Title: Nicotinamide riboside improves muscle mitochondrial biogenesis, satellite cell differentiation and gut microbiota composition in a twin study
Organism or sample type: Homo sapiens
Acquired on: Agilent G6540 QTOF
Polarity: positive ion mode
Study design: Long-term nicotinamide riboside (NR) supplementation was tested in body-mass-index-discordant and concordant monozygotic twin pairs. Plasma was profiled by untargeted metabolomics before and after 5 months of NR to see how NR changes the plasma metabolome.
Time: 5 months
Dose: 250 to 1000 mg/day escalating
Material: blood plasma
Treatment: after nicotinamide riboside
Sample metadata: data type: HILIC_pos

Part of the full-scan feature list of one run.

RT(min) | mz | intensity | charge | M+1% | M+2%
4.89 | 150.059 | 1.0e4 | - | - | -
4.89 | 161.128 | 2.8e3 | - | - | -
4.96 | 438.379 | 2.7e3 | - | - | -
4.97 | 203.139 | 2.5e3 | - | - | -
4.98 | 144.982 | 5.4e3 | 1 | 8 | 47
5.04 | 213.000 | 5.0e3 | - | - | -
5.04 | 280.987 | 2.2e3 | - | - | -
5.09 | 180.049 | 2.5e3 | - | - | -
5.10 | 338.342 | 2.4e3 | - | - | -
5.10 | 394.353 | 2.4e3 | - | - | -
5.11 | 118.086 | 1.7e5 | 1 | 6 | 1
5.11 | 72.081 | 4.0e4 | 1 | 5 | -
5.11 | 162.051 | 2.5e3 | - | - | -
5.12 | 148.097 | 3.6e3 | - | - | -
5.13 | 160.035 | 9.3e3 | - | - | -
5.13 | 158.964 | 3.4e3 | - | - | -
5.14 | 162.113 | 2.8e6 | 1 | 7 | 1
5.14 | 116.071 | 5.8e5 | 1 | 5 | -
5.14 | 70.065 | 5.8e4 | 1 | 5 | -
5.14 | 138.053 | 8.5e3 | 1 | 11 | -
5.14 | 184.095 | 7.9e3 | 1 | 11 | -
5.14 | 323.218 | 2.4e3 | - | - | -
5.14 | 430.161 | 2.3e3 | - | - | -
5.22 | 130.087 | 2.6e3 | - | - | -
5.24 | 229.155 | 7.4e3 | 1 | 16 | -
5.33 | 182.082 | 8.4e4 | 1 | 11 | 1
5.33 | 204.062 | 2.0e4 | 1 | 10 | -
5.33 | 165.055 | 7.6e3 | - | - | -
5.33 | 136.075 | 6.1e3 | 1 | 10 | -
5.33 | 220.037 | 5.5e3 | - | - | -
5.33 | 430.162 | 3.5e3 | - | - | -
5.33 | 226.046 | 2.8e3 | - | - | -
5.36 | 198.127 | 2.2e3 | - | - | -
5.39 | 359.125 | 2.1e3 | - | - | -
5.40 | 198.098 | 6.0e3 | - | - | -
5.41 | 360.324 | 7.0e3 | 1 | 28 | 4
5.41 | 144.101 | 2.2e3 | - | - | -
5.42 | 383.117 | 7.3e4 | 1 | 14 | 4
5.44 | 122.081 | 8.1e4 | 1 | 6 | -
5.44 | 205.058 | 3.2e3 | - | - | -
